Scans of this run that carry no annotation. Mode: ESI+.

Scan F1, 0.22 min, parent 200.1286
#m/e	height
84.960	8.6
86.993	3.2
98.982	4.8
105.004	7.3
108.961	4.0
113.008	7.0
116.988	8.6
117.986	3.5
123.014	9.5
126.972	13.6
127.974	8.1
128.021	4.0
128.972	3.3
129.020	3.9
130.015	4.4
131.019	20.2
132.020	3.8
134.997	13.3
135.998	7.3
144.982	22.4
145.985	6.9
146.025	2.9
149.029	14.8
150.032	2.9
153.011	19.9
154.969	6.6
162.993	100.0
163.995	28.1
164.990	15.0
173.979	3.0
177.022	4.1
181.004	10.4
182.004	3.1
190.988	12.6
191.988	3.8
192.985	3.4

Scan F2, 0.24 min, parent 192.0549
#m/e	height
85.027	18.7
97.028	13.4
101.009	53.4
102.011	8.2
103.005	11.9
111.003	13.6
111.029	7.0
113.008	26.7
115.024	10.2
118.013	8.2
119.019	100.0
121.015	9.1
123.006	7.4
127.023	12.2
131.018	47.8
132.021	7.1
133.017	8.9
133.034	23.4
137.029	37.4
138.020	10.1
139.023	16.3
143.019	64.3
144.021	8.6
145.033	24.8
147.014	11.6
149.027	23.7
155.020	18.7
157.034	25.1
158.036	7.1
159.032	8.1
161.029	59.7
162.032	14.7
163.025	16.1
173.030	45.0
175.045	18.6
185.029	23.5

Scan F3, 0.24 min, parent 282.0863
#m/e	height
85.030	15.6
97.028	19.0
111.030	11.4
117.028	11.0
119.018	19.9
123.029	11.6
126.035	10.8
127.037	24.7
131.020	21.6
132.033	11.5
138.034	17.5
143.018	68.2
144.032	20.3
145.017	10.8
145.035	10.6
147.039	28.5
153.038	26.3
155.018	47.6
161.029	96.4
162.032	20.2
163.028	12.6
167.018	15.3
173.029	100.0
174.033	22.9
175.028	19.3
183.050	28.2
185.029	45.1
186.032	16.6
191.037	15.8
192.056	41.5
203.040	50.0
215.040	13.3
221.049	32.4
239.060	29.4
245.050	10.8
263.062	19.8

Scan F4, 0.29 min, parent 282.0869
#m/e	height
85.029	8.7
97.029	13.0
111.029	10.4
117.028	9.4
119.019	9.7
127.039	25.6
129.029	9.6
131.020	14.5
132.033	10.2
138.034	21.2
143.019	45.9
144.022	14.7
145.034	8.7
147.039	23.7
153.040	18.0
155.019	47.5
156.047	10.4
161.029	64.9
162.044	18.0
163.029	10.7
167.018	13.9
173.029	100.0
174.032	15.8
175.028	14.5
183.051	29.9
185.029	46.6
186.030	9.7
191.040	8.8
192.055	32.4
203.039	41.9
204.043	10.6
215.040	11.1
221.050	29.5
227.039	11.5
239.060	17.8
263.059	10.6

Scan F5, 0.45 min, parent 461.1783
#m/e	height
85.029	1.9
115.040	2.2
127.037	1.6
133.049	5.0
136.016	1.3
136.050	1.4
136.064	1.8
151.071	1.8
153.002	1.7
153.040	47.5
154.042	3.1
160.075	100.0
161.078	12.7
162.084	1.2
177.101	8.3
178.102	1.6
183.049	2.0
191.035	2.2
192.056	3.3
234.986	1.4
285.083	1.5
286.151	1.3

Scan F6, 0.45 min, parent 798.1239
#m/e	height
160.076	100.0
161.078	11.3
177.102	25.5
178.105	3.0
622.029	19.7
623.035	2.3

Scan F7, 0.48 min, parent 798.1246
#m/e	height
160.075	100.0
161.079	11.5
162.083	1.1
177.102	25.8
178.104	2.1
622.029	18.8
623.030	2.6

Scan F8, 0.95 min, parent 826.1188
#m/e	height
146.061	1.8
188.070	25.9
189.072	3.8
203.052	6.9
205.097	17.5
206.102	1.5
540.005	1.1
622.029	100.0
623.032	15.5
624.033	1.7
644.005	3.7

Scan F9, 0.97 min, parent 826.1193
#m/e	height
146.060	2.1
188.070	28.0
189.075	2.5
203.024	1.0
203.052	8.4
205.096	15.5
206.102	2.3
540.005	1.5
621.907	1.3
622.029	100.0
623.031	14.2
624.036	2.0
644.010	4.6
645.014	1.0

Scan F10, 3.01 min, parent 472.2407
#m/e	height
70.068	8.3
84.046	19.3
86.096	7.6
88.037	6.8
93.046	8.1
101.069	17.7
110.071	100.0
111.074	16.7
112.086	13.6
114.053	7.4
115.089	12.6
122.072	7.4
130.049	40.0
133.060	6.8
147.077	31.8
155.093	7.8
207.124	8.6
247.132	8.0
255.109	28.3
301.200	7.5
359.205	6.8
365.872	9.7
367.211	10.4
367.715	9.6
371.196	7.8
381.210	7.1
385.180	12.4
424.720	8.0
427.231	8.7
431.185	7.4
435.749	26.9
436.237	17.3
445.232	8.6
449.742	15.9
450.240	18.1
469.210	7.0

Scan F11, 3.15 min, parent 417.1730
#m/e	height
127.042	5.7
151.038	14.3
170.998	5.0
177.006	5.2
271.115	5.5
347.090	5.5
349.108	7.1
417.174	100.0

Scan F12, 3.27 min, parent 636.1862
#m/e	height
119.051	5.6
120.081	4.0
121.057	2.4
123.045	6.8
129.102	2.2
135.044	28.4
136.046	3.9
137.059	6.4
138.064	2.4
145.064	2.7
147.043	12.3
148.052	5.6
149.060	2.5
151.040	5.6
161.060	13.1
162.024	2.6
163.040	23.5
164.049	2.9
165.057	3.1
173.060	6.3
179.046	5.7
253.086	3.9
271.059	2.5
271.098	23.0
272.099	3.5
283.096	10.6
299.092	62.5
300.094	10.3
301.110	3.0
308.093	5.3
313.056	2.5
329.102	100.0
330.108	27.3
331.107	3.6
449.133	3.0

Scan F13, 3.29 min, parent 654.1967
#m/e	height
119.049	11.9
121.065	4.1
123.045	12.1
135.043	20.3
136.049	6.1
137.057	2.3
147.043	9.8
148.050	7.2
149.060	12.3
151.039	3.0
161.061	7.3
162.024	2.3
163.039	33.3
164.046	5.5
165.055	2.2
173.060	9.7
174.066	2.5
177.055	11.5
179.050	9.1
191.070	2.3
233.056	3.3
253.085	2.4
265.083	2.1
271.097	27.2
272.103	4.7
283.095	20.7
284.099	3.6
299.092	22.8
300.096	8.1
301.108	24.7
302.110	3.7
308.090	13.1
329.102	100.0
330.104	23.3
331.111	3.4
636.185	2.9

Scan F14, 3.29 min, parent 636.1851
#m/e	height
119.049	9.8
120.080	5.3
121.065	2.2
123.043	5.7
135.045	18.8
136.047	4.0
137.061	4.4
143.045	2.0
147.045	11.5
148.050	3.5
149.059	6.5
151.041	2.5
161.060	10.2
163.039	18.9
164.044	4.5
165.054	4.1
173.062	3.9
174.066	1.9
177.053	9.5
179.049	5.6
191.067	2.3
233.056	5.2
271.094	19.9
272.099	2.9
283.094	12.2
299.092	26.1
300.096	10.0
301.111	3.4
308.092	5.8
311.096	2.5
329.035	2.8
329.102	100.0
330.105	21.4
331.109	4.9

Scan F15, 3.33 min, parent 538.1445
#m/e	height
117.033	1.2
127.040	2.4
145.028	8.4
158.996	1.2
177.054	100.0
178.058	13.7
185.042	3.5
195.067	1.5
203.051	5.6
219.016	1.9
261.029	2.6
279.039	3.3
279.085	2.1
288.066	2.4
293.036	1.4
307.049	1.4
311.042	1.7
321.097	3.3
325.059	5.1
335.047	2.9
339.106	4.4
346.081	1.3
353.054	8.0
354.056	1.4
365.052	1.2
367.078	1.8
376.091	7.6
377.098	1.4
379.100	51.1
380.103	7.2
395.065	3.6
409.079	2.3
427.091	2.3
437.075	2.4
455.087	2.2
457.115	2.4

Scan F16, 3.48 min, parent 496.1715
#m/e	height
119.050	10.8
123.043	44.0
124.086	17.1
135.044	23.8
136.049	9.4
147.043	61.4
148.051	51.9
149.054	17.5
151.037	8.9
153.125	7.2
161.059	16.9
163.039	78.0
164.046	19.7
165.052	8.7
170.093	16.1
173.058	15.3
187.040	11.1
195.138	9.3
199.039	10.2
249.087	9.3
253.087	15.6
265.088	11.1
277.084	8.0
279.064	11.5
281.080	11.4
291.062	8.8
291.101	7.2
297.074	45.7
307.096	8.3
309.076	100.0
310.078	28.1
313.104	7.1
327.087	84.1
328.090	25.5
329.100	7.2
496.175	8.4

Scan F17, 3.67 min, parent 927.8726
#m/e	height
110.072	8.1
174.060	3.1
186.087	4.6
251.105	2.2
361.154	2.0
404.111	3.3
573.250	2.8
695.784	4.6
696.284	3.1
709.783	8.2
710.284	4.3
725.818	3.0
738.291	5.0
738.791	3.8
739.293	3.0
744.314	2.1
746.805	4.2
747.307	4.4
783.351	2.2
788.320	5.0
788.827	3.5
789.335	2.0
802.327	12.4
802.824	13.7
803.325	6.9
803.822	3.6
853.844	2.4
867.838	6.1
868.342	6.4
868.840	6.2
869.344	2.9
918.366	4.2
918.867	6.1
919.359	5.0
919.853	2.7
927.873	100.0

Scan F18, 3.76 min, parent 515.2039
#m/e	height
97.028	1.8
103.054	1.5
123.043	3.1
133.085	1.6
137.063	2.8
145.027	15.1
146.028	1.9
146.061	3.4
147.046	1.9
149.060	3.2
160.075	92.5
161.077	9.5
175.075	4.5
177.054	100.0
177.102	4.9
178.058	10.7
178.105	1.8
179.058	1.6
203.068	1.8
267.064	1.6
321.095	8.6
336.124	8.1
337.120	2.2
339.109	2.4
340.113	1.5
365.107	2.9
366.159	1.5
498.190	1.5
515.211	75.5

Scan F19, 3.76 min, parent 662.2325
#m/e	height
123.043	98.6
124.047	4.6
139.040	5.8
143.050	6.5
145.066	4.2
147.043	4.6
149.060	18.4
157.065	5.0
161.059	100.0
162.061	10.2
163.075	3.6
173.060	43.4
174.065	4.0
175.075	21.0
176.079	3.9
191.071	23.3
192.072	4.6
203.073	7.4
221.081	17.0
225.054	4.5
242.053	3.8
243.066	15.6
249.091	3.4
251.068	2.9
265.088	5.6
269.081	3.5
277.085	14.0
278.092	4.0
283.096	21.9
293.086	3.2
295.094	14.9
313.107	15.3
314.109	5.4
337.106	3.6
622.030	20.7
659.211	3.5

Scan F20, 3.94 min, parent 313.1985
#m/e	height
103.055	5.9
105.034	15.4
123.043	26.7
124.049	6.1
137.021	5.2
149.014	8.2
149.059	37.5
157.063	6.3
161.056	5.1
173.059	10.7
185.059	5.6
203.084	5.1
231.077	8.6
237.082	6.1
242.058	5.4
249.093	5.2
313.199	100.0

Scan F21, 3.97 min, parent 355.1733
#m/e	height
86.096	6.3
98.976	4.0
117.034	7.0
145.030	23.8
149.062	4.3
177.055	41.6
178.064	4.5
201.004	4.3
203.055	5.0
205.016	5.1
219.017	13.6
237.026	5.5
241.041	6.2
255.043	4.0
269.036	4.3
287.048	4.9
355.173	100.0

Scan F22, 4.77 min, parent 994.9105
#m/e	height
70.067	4.6
84.044	3.4
86.098	17.1
101.070	3.4
110.071	9.0
120.082	11.7
136.075	59.7
137.079	8.0
141.103	3.6
147.043	3.6
153.101	3.7
157.134	3.6
185.166	3.2
201.102	9.7
226.122	3.4
243.134	5.3
251.150	3.6
438.285	4.4
795.340	4.4
952.891	5.0
953.141	5.0
961.642	3.2
986.151	3.3
986.414	5.9
986.650	10.2
986.907	6.6
987.159	5.7
987.411	4.9
988.912	4.0
989.160	3.8
989.413	4.5
989.665	4.4
989.908	3.8
993.159	39.1
993.406	100.0
994.912	27.6

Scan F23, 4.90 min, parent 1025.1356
#m/e	height
70.068	5.8
86.097	22.6
110.071	16.8
129.105	7.9
136.075	100.0
137.083	5.9
167.094	9.5
195.088	10.9
201.101	5.3
215.143	5.3
531.127	5.8
811.067	5.3
884.872	7.1
896.383	6.5
896.630	8.8
896.877	7.2
897.138	5.1
901.347	6.7
901.591	11.1
902.086	8.9
903.124	20.1
903.368	57.5
903.616	42.8
903.872	50.2
904.124	22.2
904.365	15.4
904.621	12.9
1021.171	18.7
1021.412	32.7
1021.670	62.5
1021.918	41.6
1022.161	24.8
1022.413	22.3
1022.662	10.1
1022.917	11.3
1023.143	5.7

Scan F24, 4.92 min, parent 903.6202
#m/e	height
70.067	9.0
86.096	8.2
91.055	2.7
110.071	27.8
119.050	4.7
129.102	10.0
136.076	100.0
137.078	9.7
153.102	3.8
155.082	4.0
167.092	6.4
183.148	4.1
195.086	9.8
201.105	5.8
211.144	2.8
215.139	3.3
308.174	2.7
810.819	2.7
834.587	2.8
850.834	2.7
851.094	2.6
851.341	3.3
855.856	2.8
862.849	3.1
875.098	2.7
875.351	2.5
875.600	2.7
875.849	3.1
896.120	2.5
896.373	4.6
896.615	5.5
896.870	4.8
897.116	3.7
897.367	2.6
901.595	3.4
903.619	51.5

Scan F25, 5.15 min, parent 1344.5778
#m/e	height
86.097	10.2
104.052	4.5
120.080	7.3
129.102	13.5
136.076	33.7
183.149	5.3
199.182	6.6
211.143	4.2
216.135	14.9
227.175	4.3
253.118	7.1
268.166	4.1
347.174	5.6
383.278	8.9
551.365	4.9
698.339	4.1
1289.559	5.2
1289.887	5.6
1290.223	5.3
1290.558	4.3
1300.551	4.2
1306.225	4.6
1306.548	4.6
1306.896	5.6
1307.217	4.3
1334.246	4.2
1334.579	10.0
1334.908	11.6
1335.246	11.9
1335.587	6.8
1335.911	4.1
1337.904	5.5
1338.239	8.6
1338.571	6.6
1338.901	7.0
1344.575	100.0

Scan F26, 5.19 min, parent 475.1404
#m/e	height
123.043	13.0
130.042	6.7
131.048	8.8
135.043	6.2
136.050	5.1
138.064	5.3
147.044	48.0
148.051	100.0
149.056	20.2
159.042	7.8
163.039	56.0
164.044	18.6
165.053	5.1
166.061	6.3
173.059	5.7
175.039	6.0
179.031	4.7
180.041	4.9
185.061	8.0
205.048	11.2
235.078	5.3
252.076	5.0
281.079	6.8
282.085	7.0
285.075	4.4
293.081	5.7
294.090	7.6
297.077	5.9
309.076	35.2
310.082	42.7
311.088	12.9
325.077	5.9
326.079	5.7
327.086	18.5
328.094	18.8
329.093	4.6

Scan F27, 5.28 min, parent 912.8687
#m/e	height
84.045	2.5
84.082	3.1
86.097	18.8
91.052	2.6
101.072	3.2
102.056	3.9
104.053	16.7
119.048	5.3
120.080	16.0
129.065	2.1
129.102	13.9
136.075	100.0
137.079	9.0
169.131	2.2
173.090	2.5
177.103	3.1
183.151	5.0
187.144	4.8
193.096	4.2
205.095	2.9
211.148	2.8
216.136	10.9
217.138	4.5
221.094	2.7
240.099	2.7
240.174	2.3
245.132	4.1
253.117	11.4
254.121	3.1
261.093	2.7
268.165	2.7
347.180	2.8
481.180	2.0
539.295	2.2
567.295	2.4
811.417	2.6

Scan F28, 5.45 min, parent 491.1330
#m/e	height
123.046	10.8
131.054	5.2
136.051	6.0
138.067	5.4
147.045	24.7
148.051	53.0
149.058	14.3
162.031	13.8
163.039	100.0
164.045	25.2
166.058	5.5
175.036	16.3
189.055	5.1
205.050	13.2
206.055	8.9
279.063	6.2
297.086	6.7
298.087	11.8
307.059	6.0
309.077	19.8
310.084	39.6
311.091	11.8
325.070	83.8
326.075	20.9
327.088	9.7
328.093	22.6
491.134	9.4

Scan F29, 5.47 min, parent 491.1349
#m/e	height
102.049	4.7
119.045	4.8
123.046	9.7
131.049	15.8
135.042	7.0
136.055	8.3
147.044	33.3
148.052	79.1
149.058	26.8
162.030	13.8
163.039	100.0
164.046	25.2
175.039	22.4
176.043	5.1
202.062	10.6
205.049	11.1
206.052	5.5
269.076	4.7
294.089	5.8
297.075	5.3
298.081	8.3
309.075	15.0
310.085	56.7
311.090	11.3
325.071	59.7
326.074	24.7
327.089	6.7
328.095	25.3
329.099	7.5

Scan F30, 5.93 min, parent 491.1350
#m/e	height
102.048	3.4
103.053	3.1
119.051	3.4
123.044	4.3
130.041	4.5
131.047	11.4
135.046	12.1
136.053	4.1
146.036	3.0
147.043	14.0
148.052	62.3
149.058	15.6
162.032	4.8
163.006	3.0
163.038	100.0
164.044	31.2
166.065	6.7
173.059	3.1
175.039	24.1
176.044	3.1
179.033	4.5
201.055	5.3
205.050	17.9
279.066	4.8
291.069	3.2
293.081	3.9
297.075	7.2
298.081	12.5
309.077	13.5
310.082	31.5
311.088	6.4
325.071	45.5
326.072	8.9
328.095	14.7
329.109	3.5
489.296	4.0

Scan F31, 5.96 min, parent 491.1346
#m/e	height
131.046	7.2
135.045	4.3
136.052	8.3
138.067	5.1
147.044	17.0
148.051	45.9
149.059	15.4
163.039	100.0
164.045	24.1
166.065	4.5
175.040	13.9
176.041	9.7
205.049	8.7
291.056	4.6
298.079	7.6
309.073	18.7
310.084	25.5
311.092	9.6
325.071	30.1
326.071	7.4
327.088	4.5
328.093	9.2

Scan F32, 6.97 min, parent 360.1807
#m/e	height
98.975	7.8
118.028	4.0
127.039	3.9
128.021	5.3
131.003	25.9
134.998	3.8
141.032	3.4
147.031	20.3
149.014	24.1
155.028	3.6
156.037	100.0
157.037	3.9
158.996	7.7
165.038	4.9
167.023	16.7
170.995	5.5
177.007	12.9
182.034	3.8
189.007	8.6
191.029	8.5
203.022	9.1
217.033	3.6
219.019	4.7
219.052	3.9
227.024	5.1
228.058	13.0
237.026	5.3
237.060	6.8
279.041	3.3
279.156	14.5
293.057	17.4
294.060	3.4
311.064	15.5
339.220	9.4
358.242	3.7
360.181	12.1

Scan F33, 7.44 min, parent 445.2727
#m/e	height
98.984	15.8
155.010	100.0
156.017	4.7
183.041	49.3
184.047	3.0
263.235	3.5

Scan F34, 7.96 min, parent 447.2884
#m/e	height
98.983	17.1
127.017	2.9
155.010	100.0
156.013	3.5
173.017	2.9
183.041	55.7
184.046	4.1

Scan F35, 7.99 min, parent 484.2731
#m/e	height
81.072	1.4
83.086	3.4
95.087	3.8
97.066	1.7
97.101	3.6
98.983	2.5
109.103	3.5
111.118	1.4
121.102	3.7
125.132	1.5
127.014	2.2
135.116	4.3
139.115	1.5
148.997	50.1
149.136	3.1
153.128	1.5
155.011	3.6
167.007	1.6
183.044	4.1
200.983	1.5
201.051	1.9
218.999	2.5
223.032	2.7
247.245	1.6
265.250	6.2
339.231	3.8
339.290	100.0
340.294	19.5
341.294	3.0
379.276	2.4

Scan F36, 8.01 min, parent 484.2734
#m/e	height
93.073	2.2
95.086	4.0
97.102	4.7
107.086	2.4
109.099	2.2
111.117	1.9
121.102	5.1
127.016	4.3
135.116	7.3
148.997	45.0
149.125	2.3
155.009	2.3
163.150	3.1
167.009	3.2
177.163	2.2
183.043	2.5
201.052	2.3
218.994	2.1
223.036	2.8
247.241	2.4
265.253	2.1
339.289	100.0
340.294	13.9
341.296	3.4
447.221	1.7

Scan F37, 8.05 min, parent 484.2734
#m/e	height
85.100	3.1
95.089	3.2
97.100	3.3
107.086	3.0
109.099	3.6
121.104	6.7
135.117	3.9
139.114	3.1
148.998	53.2
155.012	8.9
167.014	4.0
183.041	7.3
223.034	3.3
265.251	5.4
339.290	100.0
340.296	18.9
379.281	3.8

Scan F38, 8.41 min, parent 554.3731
#m/e	height
389.244	5.1
554.374	100.0

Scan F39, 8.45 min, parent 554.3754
#m/e	height
447.293	3.8
554.373	100.0

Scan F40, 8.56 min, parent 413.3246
#m/e	height
321.212	3.7
339.221	10.2
413.326	100.0

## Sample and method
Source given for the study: food metagenome
Instrument: maXis
Preparation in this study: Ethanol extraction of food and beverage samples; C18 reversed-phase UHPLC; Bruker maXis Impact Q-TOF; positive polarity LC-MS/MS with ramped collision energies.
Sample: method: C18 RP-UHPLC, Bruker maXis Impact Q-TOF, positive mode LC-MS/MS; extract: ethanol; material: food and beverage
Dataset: Global Foodomics dataset 3500
